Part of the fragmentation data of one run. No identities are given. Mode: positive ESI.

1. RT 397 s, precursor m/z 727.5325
361.273|4.9%
362.277|10.6%
363.280|13.0%
364.280|9.4%
365.265|6.9%
366.265|7.4%
367.265|1.8%
485.282|1.0%
486.292|2.0%
584.522|1.4%
585.523|1.9%
586.522|8.3%
709.534|1.7%
727.535|100.0%

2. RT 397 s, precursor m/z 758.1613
125.000|3.9%
184.073|100.0%
739.602|5.3%

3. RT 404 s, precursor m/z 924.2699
266.985|2.2%
267.000|3.3%
281.049|8.5%
281.063|2.8%
341.018|14.4%
355.070|25.8%
371.095|14.7%
371.115|6.4%
429.089|26.8%
445.122|18.5%
503.089|7.6%
889.245|12.1%
924.279|100.0%

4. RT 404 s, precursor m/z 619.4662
265.257|5.2%
309.280|100.0%
610.954|3.4%
619.469|85.3%

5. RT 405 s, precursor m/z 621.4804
121.099|2.0%
271.200|2.9%
309.254|3.1%
309.279|55.6%
335.183|4.3%
509.187|16.1%
520.488|4.1%
565.239|7.8%
565.267|7.1%
621.482|100.0%

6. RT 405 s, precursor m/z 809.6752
146.982|7.4%
184.073|100.0%
604.540|13.4%
625.520|9.9%
626.521|62.9%
749.513|10.9%
750.512|85.7%
786.604|11.1%

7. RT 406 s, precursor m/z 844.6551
184.073|11.5%
786.601|100.0%
844.651|21.7%

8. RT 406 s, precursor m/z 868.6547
184.074|10.3%
810.598|100.0%
868.656|35.0%

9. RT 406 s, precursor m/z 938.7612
575.499|4.8%
589.484|5.5%
591.500|5.1%
605.478|4.6%
629.477|9.6%
647.487|4.4%
785.615|3.7%
851.713|5.0%
867.707|11.5%
869.721|6.7%
885.716|19.0%
903.719|8.2%
921.525|4.1%
938.751|100.0%

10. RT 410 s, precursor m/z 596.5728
59.063|17.4%
263.233|11.3%
299.220|50.2%
325.239|46.8%
353.268|38.8%
379.284|100.0%
381.301|10.7%
407.315|22.8%
409.333|21.2%
435.347|19.7%
463.371|12.1%
491.411|26.2%
519.440|60.0%
596.572|86.1%

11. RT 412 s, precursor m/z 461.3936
131.078|3.6%
165.094|17.0%
177.088|3.5%
191.108|5.9%
195.100|3.0%
205.126|3.0%
233.155|3.2%
401.332|3.2%
401.357|3.2%
401.384|4.2%
411.368|4.3%
429.375|61.4%
430.386|3.3%
461.398|100.0%

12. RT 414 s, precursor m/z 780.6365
184.072|2.3%
465.360|3.8%
467.375|17.6%
481.361|2.1%
493.394|3.5%
507.368|30.2%
509.389|2.1%
591.501|18.7%
603.530|3.7%
744.605|2.3%
745.607|2.2%
762.618|2.6%
763.611|25.1%
780.627|100.0%

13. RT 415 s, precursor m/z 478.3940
59.061|3.5%
88.114|100.0%
221.130|5.0%
281.056|3.8%
337.282|12.4%
428.365|7.0%
478.391|85.2%

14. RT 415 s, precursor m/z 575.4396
309.279|100.0%
575.442|73.5%

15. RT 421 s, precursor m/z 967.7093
59.067|0.5%
634.516|0.8%
879.616|1.0%
879.638|4.5%
933.563|3.1%
967.718|100.0%

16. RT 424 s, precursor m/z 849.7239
184.073|11.2%
762.596|100.0%
814.667|5.2%

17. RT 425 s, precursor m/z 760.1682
125.000|3.2%
184.074|100.0%

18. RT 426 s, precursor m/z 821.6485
184.074|30.3%
185.074|4.4%
636.591|5.5%
680.555|5.6%
680.576|7.6%
762.596|6.0%
763.606|100.0%
786.641|3.5%
803.659|8.5%
804.643|7.3%
819.019|3.5%

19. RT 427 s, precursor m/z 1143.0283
264.268|7.2%
516.515|3.7%
534.526|100.0%
552.536|72.9%
590.497|6.3%
591.497|6.7%
1143.029|12.5%

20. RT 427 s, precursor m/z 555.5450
264.269|17.8%
265.273|28.5%
266.277|27.6%
267.281|9.7%
283.288|3.8%
519.524|11.6%
535.523|9.6%
537.531|100.0%
555.545|22.2%

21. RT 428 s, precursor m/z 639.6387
88.114|43.3%
252.988|2.8%
264.270|15.2%
279.114|3.3%
339.286|4.0%
510.201|7.8%
516.515|4.9%
534.531|26.9%
552.536|15.3%
566.261|11.4%
622.282|2.2%
622.320|35.4%
622.417|2.2%
639.635|100.0%

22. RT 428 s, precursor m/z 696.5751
311.292|9.0%
383.321|21.6%
409.336|8.0%
423.314|30.2%
425.332|9.1%
563.476|11.4%
579.523|8.1%
581.546|52.7%
591.488|26.3%
591.508|16.3%
613.479|11.2%
614.489|15.4%
679.544|24.5%
696.572|100.0%

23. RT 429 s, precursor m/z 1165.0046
574.516|100.0%
613.479|87.3%
788.615|3.1%
1165.007|69.9%

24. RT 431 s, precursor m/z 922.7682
575.503|11.5%
589.483|7.2%
591.502|8.8%
607.493|6.2%
613.484|16.5%
631.496|13.6%
745.596|6.4%
755.620|10.3%
769.632|6.1%
787.648|4.0%
851.711|15.6%
869.718|67.6%
887.731|25.9%
922.757|100.0%

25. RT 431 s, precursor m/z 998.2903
223.065|1.8%
267.001|2.0%
281.053|6.0%
297.082|1.0%
341.021|6.6%
355.071|17.5%
371.102|18.9%
415.036|1.4%
429.090|12.5%
445.121|11.3%
503.108|8.0%
519.138|2.1%
963.255|8.9%
998.291|100.0%

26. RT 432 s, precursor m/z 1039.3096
59.065|4.6%
133.092|0.8%
283.268|3.0%
309.280|11.4%
310.286|4.8%
415.245|0.9%
609.466|1.7%
740.552|1.2%
1039.316|100.0%

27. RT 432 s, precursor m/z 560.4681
262.257|4.8%
269.248|3.8%
285.232|3.4%
285.249|2.2%
286.246|7.7%
287.251|6.4%
313.270|4.1%
314.283|5.9%
315.277|3.5%
515.412|3.0%
525.481|29.2%
543.488|2.3%
560.469|100.0%

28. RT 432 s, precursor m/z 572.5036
183.177|5.0%
211.205|5.0%
239.234|4.1%
299.223|52.6%
327.252|73.5%
355.284|100.0%
383.317|23.0%
411.352|10.1%
439.382|14.6%
467.411|71.1%
495.440|34.2%
537.477|9.0%

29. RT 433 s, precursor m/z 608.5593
261.222|11.5%
311.259|9.9%
313.275|50.6%
335.259|42.1%
337.275|12.7%
339.290|3.2%
573.488|100.0%
591.499|29.8%

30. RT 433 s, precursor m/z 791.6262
184.073|7.8%
185.078|4.7%
186.077|3.0%
605.548|3.5%
606.553|37.7%
791.628|100.0%

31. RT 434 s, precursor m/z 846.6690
184.075|18.5%
535.441|8.3%
547.477|11.3%
549.488|21.6%
573.486|12.4%
575.505|21.8%
601.525|13.9%
660.606|10.1%
661.606|37.7%
705.597|8.2%
788.613|100.0%
811.629|12.4%
828.672|13.7%
829.653|13.2%

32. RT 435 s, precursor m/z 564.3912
151.075|35.9%
165.089|4.0%
177.092|10.5%
191.106|13.3%
203.104|3.4%
205.123|15.2%
387.333|3.5%
415.359|100.0%
416.359|7.2%
529.446|8.9%
564.391|99.1%

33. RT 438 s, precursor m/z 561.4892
285.246|5.3%
286.246|14.8%
287.249|17.9%
288.252|8.8%
313.277|6.4%
314.278|12.3%
315.280|15.4%
316.284|10.4%
524.473|5.0%
525.480|7.2%
526.482|75.3%
544.487|6.7%
561.491|100.0%

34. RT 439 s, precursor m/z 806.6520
184.075|10.2%
227.124|3.2%
489.361|2.7%
507.371|10.1%
509.386|5.6%
575.500|2.1%
601.518|5.6%
665.594|1.5%
681.304|1.8%
748.599|1.6%
771.611|15.8%
789.590|1.9%
789.632|5.0%
806.651|100.0%

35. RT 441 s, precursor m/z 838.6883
184.073|100.0%
493.385|18.5%
495.441|13.8%
523.462|8.4%
547.417|8.3%
577.520|16.0%
584.525|10.9%
605.552|12.5%
653.547|84.6%
734.644|11.8%
761.591|8.2%
779.533|9.5%
803.631|13.5%
820.642|10.5%

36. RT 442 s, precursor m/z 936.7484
293.213|4.4%
467.371|2.8%
507.372|2.9%
575.506|4.8%
589.484|5.7%
591.501|13.1%
605.478|10.6%
629.474|11.6%
645.472|9.3%
867.702|2.5%
883.701|5.0%
885.719|5.5%
901.711|5.8%
936.748|100.0%

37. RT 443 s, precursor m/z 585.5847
285.244|13.0%
286.247|23.1%
311.258|59.7%
312.262|61.7%
313.274|62.8%
314.277|64.6%
339.291|11.4%
340.294|16.1%
549.488|4.2%
550.490|100.0%
568.502|12.3%

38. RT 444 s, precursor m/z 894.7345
463.342|5.1%
467.371|8.7%
503.373|12.1%
547.474|10.5%
585.450|7.5%
603.465|5.4%
727.590|5.6%
741.601|6.3%
759.614|11.4%
823.683|6.8%
825.695|30.9%
841.693|20.2%
859.694|5.8%
894.737|100.0%

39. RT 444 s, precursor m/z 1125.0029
285.242|10.6%
311.257|23.5%
313.272|36.4%
523.469|100.0%
541.486|8.3%
549.488|84.4%
558.437|6.2%
558.486|9.2%
558.508|28.6%
567.469|4.6%
567.503|18.1%
584.525|99.4%
1108.771|4.4%
1125.007|14.1%

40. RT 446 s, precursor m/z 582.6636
165.092|12.0%
263.229|6.6%
283.234|6.8%
285.240|37.1%
311.254|46.0%
313.268|7.0%
337.271|24.5%
337.287|10.4%
339.295|6.0%
547.476|100.0%
549.488|12.4%
565.493|26.8%
565.538|5.8%
565.556|11.6%

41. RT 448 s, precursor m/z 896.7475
481.394|5.2%
491.373|4.9%
505.385|8.1%
547.468|6.5%
575.505|8.4%
587.468|7.7%
733.590|9.0%
825.694|8.9%
827.711|21.6%
843.701|14.5%
861.710|5.9%
878.686|5.3%
879.732|5.8%
896.747|100.0%

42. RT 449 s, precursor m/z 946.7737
491.376|2.4%
601.517|6.7%
615.501|9.0%
617.513|9.0%
627.463|3.2%
629.482|17.1%
631.493|13.2%
633.514|2.9%
875.701|4.1%
893.721|8.8%
911.730|41.2%
928.694|3.9%
929.750|3.9%
946.762|100.0%

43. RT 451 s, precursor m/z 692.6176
83.087|2.0%
100.113|28.8%
319.195|7.7%
320.199|9.6%
375.229|3.1%
376.226|5.1%
439.211|2.2%
495.260|3.8%
551.322|4.1%
577.520|26.0%
632.463|19.5%
663.453|4.3%
690.352|2.8%
692.620|100.0%

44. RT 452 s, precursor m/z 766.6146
102.132|13.6%
361.275|27.6%
406.303|22.6%
449.347|15.4%
493.353|77.3%
521.385|27.1%
523.474|46.0%
577.518|75.7%
579.533|24.4%
580.536|31.2%
581.543|100.0%
608.394|17.9%
665.467|24.3%
725.379|27.3%

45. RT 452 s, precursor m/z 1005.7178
309.283|9.8%
413.270|20.7%
615.498|64.3%
709.568|13.9%
709.592|3.3%
952.734|2.9%
970.725|3.1%
988.764|2.3%
1005.730|100.0%

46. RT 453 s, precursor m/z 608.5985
311.261|10.1%
313.274|16.6%
337.273|16.6%
383.141|14.3%
384.148|12.7%
439.202|16.8%
440.204|42.1%
495.265|22.9%
496.271|100.0%
551.323|11.0%
552.333|93.3%
573.486|39.0%
575.500|8.6%
591.510|18.5%

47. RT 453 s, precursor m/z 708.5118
411.311|3.6%
435.310|3.5%
439.196|5.9%
495.267|17.8%
551.329|22.8%
575.500|8.2%
607.391|30.5%
663.413|3.1%
663.453|70.4%
708.512|100.0%

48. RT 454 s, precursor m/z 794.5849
132.140|100.0%
467.404|29.8%
495.362|72.3%
495.408|14.7%
503.372|25.6%
521.388|58.2%
577.513|19.7%
601.502|12.9%
603.504|12.9%
603.525|24.4%
603.552|42.2%
699.278|16.3%
759.590|16.9%
759.624|91.8%

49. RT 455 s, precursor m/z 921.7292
468.379|14.0%
530.398|22.7%
574.495|21.6%
590.491|18.3%
612.466|18.2%
630.482|26.9%
728.591|16.8%
767.616|14.2%
768.625|49.0%
786.636|39.9%
850.700|28.4%
852.713|93.0%
868.710|100.0%
886.725|47.0%

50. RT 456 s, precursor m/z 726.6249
311.260|8.4%
313.274|11.1%
337.269|7.5%
411.324|7.4%
427.342|11.6%
435.349|7.2%
453.359|48.6%
455.368|13.3%
481.387|12.1%
549.488|53.5%
685.444|10.6%
691.582|72.1%
709.598|36.6%
726.620|100.0%

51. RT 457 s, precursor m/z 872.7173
309.279|15.7%
561.459|2.0%
573.488|2.9%
575.503|7.5%
599.506|3.7%
601.506|1.9%
601.528|1.9%
687.632|16.4%
814.692|8.7%
837.667|2.7%
854.690|8.2%
855.666|3.3%
855.729|1.9%
872.711|100.0%

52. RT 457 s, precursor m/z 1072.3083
221.083|1.9%
266.998|2.6%
281.051|4.5%
341.020|4.4%
355.072|17.0%
371.101|14.9%
429.090|9.5%
445.120|9.8%
503.107|5.1%
519.138|1.5%
577.121|1.7%
593.157|1.3%
1037.268|9.0%
1072.308|100.0%

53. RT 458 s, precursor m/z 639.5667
337.274|7.5%
338.278|19.4%
339.282|31.9%
340.290|31.1%
341.296|24.6%
342.298|14.3%
602.521|5.6%
603.528|5.7%
604.528|100.0%
622.537|25.4%
639.565|68.0%

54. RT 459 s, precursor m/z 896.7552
453.356|4.7%
463.340|4.7%
467.372|7.3%
491.368|4.6%
547.470|6.8%
571.469|4.4%
575.501|5.6%
587.466|6.4%
605.478|6.0%
825.692|5.5%
827.708|24.8%
843.707|12.0%
861.718|4.6%
896.748|100.0%

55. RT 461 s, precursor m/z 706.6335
88.078|3.9%
88.114|66.1%
184.075|3.6%
319.198|3.1%
565.556|2.2%
706.634|100.0%

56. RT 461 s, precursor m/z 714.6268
425.374|24.3%
441.357|17.5%
455.368|12.3%
490.405|10.3%
491.399|9.9%
522.464|33.4%
523.468|100.0%
537.490|18.5%
541.486|10.4%
551.514|19.5%
577.522|19.2%
679.585|20.0%
697.572|13.5%
697.596|15.2%

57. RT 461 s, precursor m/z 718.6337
83.089|2.6%
100.114|29.0%
184.073|3.3%
319.195|4.5%
320.204|3.2%
321.217|2.7%
327.290|5.2%
392.300|4.0%
577.513|3.6%
577.561|5.8%
603.535|27.8%
658.483|16.2%
701.510|7.1%
718.631|100.0%

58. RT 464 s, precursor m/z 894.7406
547.470|3.4%
549.489|7.5%
563.467|22.2%
575.504|5.0%
587.469|16.9%
591.500|15.8%
603.461|25.9%
745.607|2.3%
841.684|4.7%
841.710|2.5%
843.700|9.7%
859.703|14.0%
877.706|2.5%
894.736|100.0%

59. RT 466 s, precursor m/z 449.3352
59.063|48.0%
389.137|4.0%
449.340|100.0%

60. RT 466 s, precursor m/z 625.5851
325.274|10.1%
326.277|11.8%
327.288|14.1%
328.293|14.2%
337.274|10.8%
338.277|13.0%
339.290|11.6%
340.293|13.5%
590.523|100.0%
608.533|6.7%

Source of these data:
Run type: pooled QC
Method: positive ion mode
Dataset: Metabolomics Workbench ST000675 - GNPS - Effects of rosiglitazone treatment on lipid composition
